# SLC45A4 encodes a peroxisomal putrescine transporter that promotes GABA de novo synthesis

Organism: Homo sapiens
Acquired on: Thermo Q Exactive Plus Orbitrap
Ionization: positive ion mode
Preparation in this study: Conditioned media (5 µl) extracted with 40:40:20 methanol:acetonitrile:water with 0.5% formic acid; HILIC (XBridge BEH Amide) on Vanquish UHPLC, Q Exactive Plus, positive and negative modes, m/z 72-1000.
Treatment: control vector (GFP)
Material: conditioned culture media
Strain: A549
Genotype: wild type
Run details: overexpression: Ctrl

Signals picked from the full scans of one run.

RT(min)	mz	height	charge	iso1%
10.74	98.061	3.7e4	-	-
10.75	183.143	1.6e5	-	-
10.75	303.046	8.6e4	-	-
10.75	361.271	6.0e4	-	-
10.75	173.128	3.7e4	-	-
10.76	259.116	5.9e4	-	-
10.76	181.218	8.4e4	-	-
10.76	94.066	3.8e4	-	-
10.77	131.111	8.6e4	-	-
10.77	182.145	6.2e4	-	-
10.78	129.114	5.5e4	-	-
10.78	302.196	4.1e4	-	-
10.78	157.083	4.4e4	-	-
10.78	278.211	3.7e4	-	-
10.79	420.279	6.9e4	-	-
10.79	136.111	6.7e4	-	-
10.79	362.126	4.0e4	-	-
10.80	310.222	4.0e4	-	-
10.80	318.264	3.9e4	-	-
10.80	138.066	3.8e4	-	-
10.80	164.112	1.0e5	-	-
10.80	340.144	4.0e4	-	-
10.80	197.127	3.9e4	-	-
10.81	105.043	3.8e4	-	-
10.81	564.359	3.8e4	-	-
10.82	153.125	1.3e5	-	-
10.82	202.118	4.3e4	-	-
10.82	392.287	4.0e4	-	-
10.83	146.092	6.3e4	-	-
10.83	323.080	5.8e4	-	-
10.84	338.108	4.2e4	-	-
10.85	133.099	1.0e5	-	-
10.85	112.087	7.5e4	-	-
10.85	224.186	4.9e4	-	-
10.86	134.111	1.6e5	-	-
10.86	180.108	1.0e5	-	-
10.86	328.211	4.3e4	-	-
10.86	383.252	4.2e4	-	-
10.87	370.243	4.0e4	-	-
10.87	174.128	3.9e4	-	-
10.87	427.166	3.7e4	-	-
10.88	584.356	4.1e4	-	-
10.89	399.178	6.5e4	-	-
10.89	481.317	5.0e4	-	-
10.89	131.056	3.7e4	-	-
10.89	105.043	4.3e4	-	-
10.90	227.128	3.8e4	-	-
10.90	177.108	4.6e4	-	-
10.90	167.107	4.3e4	-	-
10.90	160.097	3.9e4	-	-
10.90	155.076	3.7e4	-	-
10.91	132.066	4.2e4	-	-
10.91	256.154	3.7e4	-	-
10.91	180.087	3.7e4	-	-
10.92	150.125	1.7e5	-	-
10.92	89.090	6.3e4	-	-
10.92	301.098	9.8e4	-	-
10.92	158.165	4.9e4	-	-
10.92	460.276	4.6e4	-	-
10.92	355.233	4.5e4	-	-
10.93	401.207	9.9e4	-	-
10.93	134.118	3.9e4	-	-
10.93	158.097	4.5e4	-	-
10.93	207.087	3.8e4	-	-
10.93	198.185	3.8e4	-	-
10.94	157.080	3.8e4	-	-
10.94	210.113	4.2e4	-	-
10.95	138.066	3.7e4	-	-
10.96	224.121	3.7e4	-	-
10.96	84.045	3.7e4	-	-
10.98	650.396	3.9e4	-	-
10.99	174.149	3.7e4	-	-
11.00	181.218	5.8e4	-	-
11.00	240.180	4.4e4	-	-
11.00	244.227	3.7e4	-	-
11.01	240.131	3.7e4	-	-
11.01	540.330	4.4e4	-	-
11.01	222.170	3.7e4	-	-
11.02	200.201	4.1e4	-	-
11.03	230.139	4.2e4	-	-
11.03	113.054	4.0e4	-	-
11.04	564.359	3.8e4	-	-
11.05	166.098	4.9e4	-	-
11.05	203.092	3.9e4	-	-
11.05	225.196	3.8e4	-	-
11.06	402.117	4.3e4	-	-
11.06	278.211	3.7e4	-	-
11.07	503.330	4.0e4	-	-
11.08	200.005	4.2e4	-	-
11.09	404.249	3.9e4	-	-
11.09	366.139	4.5e4	-	-
11.09	328.212	4.5e4	-	-
11.09	157.083	4.4e4	-	-
11.09	584.356	4.0e4	-	-
11.10	244.263	3.7e4	-	-
11.11	128.107	4.0e4	-	-
11.11	540.330	4.0e4	-	-
11.12	279.074	4.3e4	-	-
11.12	310.222	4.2e4	-	-
11.14	650.396	3.7e4	-	-
11.15	227.128	3.9e4	-	-
11.15	200.201	3.8e4	-	-
11.16	160.097	4.2e4	-	-
11.16	628.383	3.8e4	-	-
11.19	123.112	4.7e4	-	-
11.19	196.097	4.4e4	-	-
11.20	113.054	4.2e4	-	-
11.21	105.043	4.2e4	-	-
11.22	392.287	3.9e4	-	-
11.22	268.176	4.2e4	-	-
11.22	117.066	4.0e4	-	-
11.22	240.131	3.8e4	-	-
11.23	198.113	3.8e4	-	-
11.24	140.138	9.3e4	-	-
11.24	120.104	7.2e4	-	-
11.25	140.141	7.8e4	-	-
11.25	89.090	3.7e4	-	-
11.25	245.099	4.0e4	-	-
11.26	131.056	3.7e4	-	-
11.26	540.330	4.4e4	-	-
11.26	84.056	3.9e4	-	-
11.26	163.983	3.7e4	-	-
11.27	650.396	3.8e4	-	-
11.28	256.154	3.9e4	-	-
11.28	121.102	9.1e4	-	-
11.29	335.181	5.4e4	-	-
11.29	222.005	4.3e4	-	-
11.29	220.044	3.8e4	-	-
11.29	222.170	3.9e4	-	-
11.32	628.383	3.8e4	-	-
11.35	173.129	3.7e4	-	-
11.36	266.160	3.8e4	-	-
11.37	628.382	4.3e4	-	-
11.37	285.174	3.7e4	-	-
11.39	76.103	6.6e4	-	-
11.39	481.317	4.7e4	-	-
11.39	301.056	3.8e4	-	-
11.39	402.117	3.9e4	-	-
11.39	167.107	3.7e4	-	-
11.41	354.264	4.7e4	-	-
11.41	198.113	4.1e4	-	-
11.41	302.196	3.8e4	-	-
11.42	143.082	3.9e4	-	-
11.42	256.154	3.7e4	-	-
11.45	98.061	4.0e4	-	-
11.49	317.209	4.0e4	-	-
11.51	91.114	4.3e4	-	-
11.51	198.185	4.2e4	-	-
11.51	392.287	4.0e4	-	-
11.52	120.104	4.8e4	-	-
11.52	196.097	3.9e4	-	-
11.54	191.077	6.5e4	-	-
11.54	247.227	4.5e4	-	-
11.55	259.105	4.1e4	-	-
11.55	564.359	4.0e4	-	-
11.55	169.094	6.8e4	-	-
11.55	584.356	4.4e4	-	-
11.55	184.889	4.0e4	-	-
11.56	256.154	4.0e4	-	-
11.57	302.196	3.9e4	-	-
11.57	220.044	3.9e4	-	-
11.58	148.060	3.8e4	-	-
11.58	278.211	3.8e4	-	-
11.62	151.087	3.9e4	-	-
11.63	227.128	3.9e4	-	-
11.63	279.074	4.0e4	-	-
11.64	240.131	4.1e4	-	-
11.64	114.067	3.8e4	-	-
11.67	163.983	4.4e4	-	-
11.68	99.092	7.6e4	-	-
11.70	317.208	3.7e4	-	-
11.73	584.356	4.1e4	-	-
11.73	328.212	4.3e4	-	-
11.74	220.044	4.0e4	-	-
11.74	188.092	4.0e4	-	-
11.75	128.071	9.6e4	-	-
11.75	200.005	4.1e4	-	-
11.78	278.211	4.2e4	-	-
11.78	198.113	4.1e4	-	-
11.79	564.359	3.9e4	-	-
11.80	160.062	4.3e4	-	-
11.81	174.128	4.0e4	-	-
11.81	302.196	3.7e4	-	-
11.82	650.395	4.0e4	-	-
11.85	158.165	3.7e4	-	-
11.87	198.185	4.0e4	-	-
11.88	628.382	4.5e4	-	-
11.88	244.227	3.7e4	-	-
11.88	460.276	3.9e4	-	-
11.90	338.108	4.6e4	-	-
11.90	131.057	3.7e4	-	-
11.91	226.165	3.7e4	-	-
11.93	197.968	5.9e4	-	-
11.93	392.287	4.1e4	-	-
11.93	279.074	3.8e4	-	-
11.93	540.330	4.2e4	-	-
11.94	151.087	3.8e4	-	-
11.94	404.249	3.7e4	-	-
11.94	132.077	3.9e4	-	-
11.95	309.217	4.0e4	-	-
11.96	222.170	4.3e4	-	-
11.97	235.154	4.0e4	-	-
11.97	207.123	3.8e4	-	-
11.97	150.113	3.8e4	-	-
12.00	203.092	3.8e4	-	-
12.04	184.073	1.2e5	-	-
12.05	207.123	3.9e4	-	-
12.14	179.118	3.9e4	-	-
12.14	241.050	3.8e4	-	-
12.14	460.276	4.0e4	-	-
12.15	268.176	3.9e4	-	-
12.20	279.074	4.1e4	-	-
12.20	160.097	3.9e4	-	-
12.21	167.107	3.9e4	-	-
12.21	301.056	3.9e4	-	-
12.21	240.131	3.8e4	-	-
12.22	285.174	3.8e4	-	-
12.24	98.061	3.7e4	-	-
12.25	503.330	3.7e4	-	-
12.26	227.128	3.8e4	-	-
12.29	214.984	4.4e4	-	-
12.31	215.125	5.4e4	-	-
12.31	183.113	3.8e4	-	-
12.33	540.330	4.5e4	-	-
12.33	266.160	3.9e4	-	-
12.33	317.209	3.7e4	-	-
12.36	208.935	4.4e4	-	-
12.39	127.123	3.7e4	-	-
12.39	317.209	3.7e4	-	-
12.42	220.044	4.1e4	-	-
12.45	628.382	4.3e4	-	-
12.46	177.038	4.3e4	-	-
12.46	182.139	3.9e4	-	-
12.48	302.196	4.0e4	-	-
12.48	128.107	3.9e4	-	-
12.49	337.899	6.2e4	-	-
12.49	540.330	5.2e4	-	-
12.49	248.170	4.0e4	-	-
12.52	650.396	4.6e4	-	-
12.52	231.084	7.3e4	-	-
12.52	200.005	4.9e4	-	-
12.52	451.288	4.0e4	-	-
12.53	606.369	5.9e4	-	-
12.53	473.301	3.9e4	-	-
12.54	245.099	4.6e4	-	-
12.54	198.113	3.8e4	-	-
12.54	112.076	3.8e4	-	-
12.56	131.056	4.6e4	-	-
12.56	207.123	4.2e4	-	-
12.56	207.086	3.8e4	-	-
12.57	267.120	4.0e4	-	-
12.57	202.994	3.9e4	-	-
12.57	429.275	4.2e4	-	-
12.57	370.244	3.8e4	-	-
12.57	222.055	3.8e4	-	-
12.57	372.259	3.7e4	-	-
12.58	197.128	3.8e4	-	-
12.60	209.138	5.0e4	-	-
12.60	133.983	4.2e4	-	-
12.60	196.097	4.2e4	-	-
12.60	131.082	4.1e4	-	-
12.60	230.139	3.9e4	-	-
12.60	155.076	3.9e4	-	-
12.60	146.092	3.7e4	-	-
12.61	433.284	4.0e4	-	-
12.61	84.056	3.8e4	-	-
12.61	76.076	3.9e4	-	-
12.62	564.359	4.4e4	-	-
12.63	182.139	4.6e4	-	-
12.63	309.217	3.7e4	-	-
12.64	166.098	4.0e4	-	-
12.64	114.067	3.8e4	-	-
12.64	207.086	3.8e4	-	-
12.65	226.165	4.0e4	-	-
12.66	113.054	3.8e4	-	-
12.67	371.252	4.0e4	-	-
12.67	185.165	3.7e4	-	-
12.68	157.083	3.9e4	-	-
12.68	222.170	3.9e4	-	-
12.69	205.033	4.6e4	-	-
12.71	153.103	4.5e4	-	-
12.72	233.100	6.4e4	-	-
12.72	241.050	6.0e4	-	-
12.72	503.330	4.3e4	-	-
12.72	99.092	3.9e4	-	-
12.72	400.254	3.9e4	-	-
12.73	177.038	4.9e4	-	-
12.73	429.275	4.3e4	-	-
12.73	89.048	3.9e4	-	-
12.73	143.082	3.9e4	-	-
12.77	76.076	3.9e4	-	-
12.77	111.017	4.3e4	-	-
12.77	267.120	4.0e4	-	-
12.78	584.356	4.3e4	-	-
12.79	274.274	3.8e4	-	-
12.79	175.001	6.2e4	-	-
12.80	540.330	3.7e4	-	-
12.80	156.948	7.6e4	-	-
12.81	203.934	5.4e4	-	-
12.81	205.107	3.8e4	-	-
12.82	222.055	4.0e4	-	-
12.85	173.129	4.6e4	-	-
12.85	155.076	3.9e4	-	-
12.85	151.197	1.5e5	-	-
12.85	128.107	4.1e4	-	-
12.85	230.139	4.0e4	-	-
12.85	429.275	3.8e4	-	-
12.86	114.067	4.6e4	-	-
12.86	222.005	7.2e4	-	-
12.86	115.123	4.5e4	-	-
12.86	182.139	4.3e4	-	-
12.87	200.023	9.1e4	-	-
12.87	203.223	5.4e4	-	-
12.88	157.170	4.7e4	-	-
12.88	226.165	4.1e4	-	-
12.89	268.175	4.1e4	-	-
12.89	317.209	3.8e4	-	-
12.89	97.065	3.7e4	-	-
12.90	153.206	4.0e4	-	-
12.91	127.123	4.3e4	-	-
12.91	105.043	4.2e4	-	-
12.95	129.139	1.6e5	-	-
12.95	134.118	4.8e4	-	-
12.96	142.134	4.0e4	-	-
12.96	150.113	4.0e4	-	-
12.96	392.287	3.9e4	-	-
12.96	168.946	3.7e4	-	-
12.97	184.046	4.8e4	-	-
12.98	184.889	6.5e4	-	-
12.98	158.165	6.0e4	-	-
12.98	117.030	4.0e4	-	-
12.98	186.995	6.1e4	-	-
12.98	252.171	5.9e4	-	-
12.98	274.274	4.1e4	-	-
12.99	150.179	1.3e5	-	-
12.99	219.110	8.7e4	-	-
12.99	247.004	5.3e4	-	-
12.99	166.052	4.7e4	-	-
12.99	205.107	4.1e4	-	-
12.99	302.196	3.8e4	-	-
12.99	262.982	5.0e4	-	-
12.99	650.396	3.9e4	-	-
13.00	160.097	5.4e4	-	-
13.01	370.244	4.7e4	-	-
13.01	414.270	3.8e4	-	-
13.01	318.264	4.7e4	-	-
13.01	207.086	3.8e4	-	-
13.02	206.027	4.9e4	-	-
13.02	244.166	4.4e4	-	-
13.03	227.175	3.8e4	-	-
13.04	179.118	3.8e4	-	-
13.05	167.049	5.9e4	-	-
13.05	87.067	7.0e4	-	-
13.05	117.066	4.7e4	-	-
13.05	224.121	4.2e4	-	-
13.05	183.113	3.7e4	-	-
13.06	84.045	3.9e4	-	-
13.06	94.066	3.8e4	-	-
13.07	342.176	3.9e4	-	-
13.07	89.048	3.9e4	-	-
13.08	113.054	3.9e4	-	-
13.09	240.108	4.6e4	-	-
13.10	262.165	4.0e4	-	-
13.10	162.112	4.0e4	-	-
13.10	215.053	3.9e4	-	-
13.10	370.244	3.8e4	-	-
13.10	222.170	3.7e4	-	-
13.11	200.237	5.6e4	-	-
13.11	207.123	4.3e4	-	-
13.11	200.989	5.9e4	-	-
13.12	157.083	4.2e4	-	-
13.12	147.065	4.1e4	-	-
13.14	89.054	7.7e4	-	-
13.15	116.046	1.4e5	-	-
13.15	393.298	4.5e4	-	-
13.15	201.037	4.5e4	-	-
13.15	158.067	4.7e4	-	-
13.15	143.082	4.5e4	-	-
13.15	371.252	4.2e4	-	-
13.15	262.165	3.8e4	-	-
13.17	94.066	3.7e4	-	-
13.18	96.056	4.7e4	-	-
13.18	182.081	3.8e4	-	-
13.19	162.112	3.8e4	-	-
13.21	162.076	1.3e5	-	-
13.21	158.096	4.1e4	-	-
13.21	244.227	3.8e4	-	-
13.21	154.123	3.8e4	-	-
13.21	84.056	3.7e4	-	-
13.22	185.117	3.9e4	-	-
13.22	117.030	3.9e4	-	-
13.23	157.050	4.4e4	-	-
13.23	372.259	4.3e4	-	-
13.23	206.102	4.2e4	-	-
13.23	113.054	4.2e4	-	-
13.23	326.196	3.8e4	-	-
13.23	216.123	3.7e4	-	-
13.24	148.060	6.2e4	-	-
13.24	184.118	4.1e4	-	-
13.24	206.129	4.8e4	-	-
